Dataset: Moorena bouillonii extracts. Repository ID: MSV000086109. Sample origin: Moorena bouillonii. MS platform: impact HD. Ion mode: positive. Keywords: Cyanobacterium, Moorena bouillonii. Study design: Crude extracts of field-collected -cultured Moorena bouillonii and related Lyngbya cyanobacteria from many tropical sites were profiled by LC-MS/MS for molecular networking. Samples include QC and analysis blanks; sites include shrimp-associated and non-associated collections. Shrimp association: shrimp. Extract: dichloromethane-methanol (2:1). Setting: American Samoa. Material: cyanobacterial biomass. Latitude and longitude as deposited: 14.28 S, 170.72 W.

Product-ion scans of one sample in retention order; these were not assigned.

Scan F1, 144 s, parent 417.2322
INTENSE: m/z 164.0850
MODERATE: m/z 99.0148 165.0883 290.1260

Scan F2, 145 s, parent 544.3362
INTENSE: m/z 164.0851 290.1259
MODERATE: m/z 99.0149 165.0883 224.1473
FAINT: m/z 156.0792 262.1291 291.1289

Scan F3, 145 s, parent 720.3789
INTENSE: m/z 720.3788
FAINT: m/z 312.1099 313.1141 431.2402 432.2432 556.2564 622.3405

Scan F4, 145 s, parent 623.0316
INTENSE: m/z 477.9853 540.0039 623.0321
MODERATE: m/z 393.9632 413.9709 415.9664 455.9822 475.9895 558.0150
FAINT: m/z 289.9310 331.9436 351.9506 457.9797 541.0065

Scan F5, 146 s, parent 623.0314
INTENSE: m/z 477.9848 540.0037 623.0314
MODERATE: m/z 331.9438 393.9639 413.9704 415.9658 455.9821 475.9904 558.0152
FAINT: m/z 269.9234 289.9302 291.9275 351.9505 353.9452 373.9562 457.9792 541.0064

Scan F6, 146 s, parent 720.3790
INTENSE: m/z 720.3787
FAINT: m/z 291.1544 312.1101 313.1134 431.2393 432.2439 556.2563 622.3355

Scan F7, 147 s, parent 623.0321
INTENSE: m/z 477.9854 540.0041 623.0314
MODERATE: m/z 331.9444 393.9638 413.9713 415.9664 455.9828 475.9895 558.0150
FAINT: m/z 269.9238 287.9348 289.9315 351.9511 353.9460 395.9608 457.9789 541.0056

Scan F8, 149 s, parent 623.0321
INTENSE: m/z 477.9855 540.0039 623.0312
MODERATE: m/z 331.9453 393.9634 413.9699 415.9663 455.9829 475.9892 541.0061 558.0150
FAINT: m/z 289.9316 290.9160 311.9366 351.9509 353.9471 457.9776 478.9848

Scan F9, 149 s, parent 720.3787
INTENSE: m/z 720.3792
FAINT: m/z 291.1579 312.1100 313.1136 431.2416 432.2450 500.2603 556.2584 576.3431 622.3399

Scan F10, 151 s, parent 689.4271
INTENSE: m/z 689.4262
MODERATE: m/z 461.2728 576.3404
FAINT: m/z 206.1334 234.1102 318.1947 462.2763 479.2837 480.2847 519.2932 577.3436 578.3448

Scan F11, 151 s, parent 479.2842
INTENSE: m/z 479.2835
MODERATE: m/z 343.1897 453.2479
FAINT: m/z 99.0149 127.0059 129.0234 155.0047 212.0676 254.0802 268.0987 280.1372 322.1497 327.1596 340.1592 341.1733 344.1941 345.2049 454.2545

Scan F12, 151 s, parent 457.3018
INTENSE: m/z 168.0804
MODERATE: m/z 95.0187 109.0733 136.0512 137.0716 169.0836 185.1082 321.2054
FAINT: m/z 95.0562 135.0553 319.1893 322.2099

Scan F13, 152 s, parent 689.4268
INTENSE: m/z 576.3403 689.4261
MODERATE: m/z 461.2731 577.3435
FAINT: m/z 206.1340 212.1245 234.1109 318.1940 462.2762 479.2852 519.2932 578.3453

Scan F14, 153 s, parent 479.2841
INTENSE: m/z 479.2836
MODERATE: m/z 343.1896
FAINT: m/z 99.0155 113.0324 127.0063 155.0059 197.0979 212.0669 254.0806 268.0993 327.1584 341.1723 342.1741 344.1921 345.2022 437.2374 453.2486 454.2501

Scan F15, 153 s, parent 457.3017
INTENSE: m/z 168.0802
MODERATE: m/z 109.0734 136.0512 169.0841 185.1086 319.1898 321.2057
FAINT: m/z 95.0192 95.0553 135.0553 137.0711 322.2113

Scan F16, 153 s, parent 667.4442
INTENSE: m/z 126.0654 134.0717 212.1256 228.1214 243.1708 256.1191 259.1664 287.1635 412.3076 439.2899 440.2942 667.4440
MODERATE: m/z 229.1370 257.1224 278.1980 314.1992 411.2928 457.3021

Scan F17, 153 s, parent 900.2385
INTENSE: m/z 804.2403 864.2642 900.2391
MODERATE: m/z 805.2442 806.2406 807.2414 840.2189 842.2147 865.2632 866.2651
FAINT: m/z 196.0222 424.0898 595.0875 808.2393 841.2225 843.2156 867.2651 880.2533

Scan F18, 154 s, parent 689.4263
INTENSE: m/z 576.3402 689.4261
MODERATE: m/z 461.2731
FAINT: m/z 206.1336 234.1099 318.1952 462.2761 479.2850 519.2910 577.3434 578.3448

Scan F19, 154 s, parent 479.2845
INTENSE: m/z 479.2846
MODERATE: m/z 343.1886
FAINT: m/z 83.0178 99.0141 127.0079 212.0682 254.0809 268.0980 322.1439 327.1575 340.1606 341.1753 342.1797 344.1903 345.2023 368.1574 453.2495 454.2502

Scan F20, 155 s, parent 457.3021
INTENSE: m/z 168.0806
MODERATE: m/z 109.0736 136.0508 185.1083 319.1913 321.2064
FAINT: m/z 67.0199 95.0195 95.0553 135.0556 137.0715 169.0834

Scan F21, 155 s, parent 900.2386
INTENSE: m/z 804.2405 806.2390 864.2628 900.2393
MODERATE: m/z 805.2444 840.2185 842.2167 865.2656 866.2617 867.2590
FAINT: m/z 140.0824 403.1248 424.0903 595.0936 807.2413 841.2159 843.2157 880.2567

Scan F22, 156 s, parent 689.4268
INTENSE: m/z 689.4268
MODERATE: m/z 461.2729 576.3406 577.3446
FAINT: m/z 206.1339 234.1114 318.1935 462.2773 479.2849 519.2941 578.3461

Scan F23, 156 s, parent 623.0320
INTENSE: m/z 477.9862 540.0043 623.0320
MODERATE: m/z 393.9638 413.9715 415.9662 455.9830 475.9894 558.0157
FAINT: m/z 289.9312 290.9150 331.9440 351.9512 373.9567 395.9593 457.9785 541.0067

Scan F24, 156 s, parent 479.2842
INTENSE: m/z 479.2841
MODERATE: m/z 343.1893
FAINT: m/z 99.0139 113.0315 127.0066 155.0043 195.0774 212.0682 254.0817 327.1615 341.1744 342.1801 344.1924 345.2037 367.2887 368.1555 381.3009 453.2489

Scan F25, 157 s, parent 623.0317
INTENSE: m/z 477.9851 540.0042 623.0316
MODERATE: m/z 331.9441 393.9641 413.9707 415.9668 455.9836 475.9898 558.0150
FAINT: m/z 269.9235 289.9301 290.9147 329.9494 351.9512 353.9477 457.9793 541.0063

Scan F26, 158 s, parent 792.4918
INTENSE: m/z 792.4917
FAINT: m/z 385.2417 403.2500 404.2541 502.3382 503.3345 546.3288 547.3309 548.3389 564.3405 565.3458 635.3773 643.3776 661.3947 679.4062 680.4072 748.4671 749.4677

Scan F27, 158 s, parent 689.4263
INTENSE: m/z 689.4256
MODERATE: m/z 576.3395 577.3420
FAINT: m/z 206.1338 234.1099 318.1952 461.2741 462.2767 479.2841 519.2921 578.3468

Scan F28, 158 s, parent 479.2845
INTENSE: m/z 479.2838
FAINT: m/z 99.0138 113.0324 127.0058 197.0988 212.0669 254.0828 254.1957 327.1573 328.1622 340.1581 341.1761 342.1782 343.1904 344.1913 345.2077 367.2826 453.2490

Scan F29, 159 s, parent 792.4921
INTENSE: m/z 792.4921
FAINT: m/z 385.2399 403.2508 404.2526 404.7229 502.3391 546.3296 547.3312 564.3391 565.3434 617.3709 635.3783 661.3940 662.3970 679.4066 680.4097 748.4662 749.4673

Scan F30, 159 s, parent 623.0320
INTENSE: m/z 540.0038 623.0319
MODERATE: m/z 393.9644 413.9705 415.9659 455.9826 475.9895 477.9856 558.0151
FAINT: m/z 289.9315 331.9441 351.9514 457.9805 541.0064
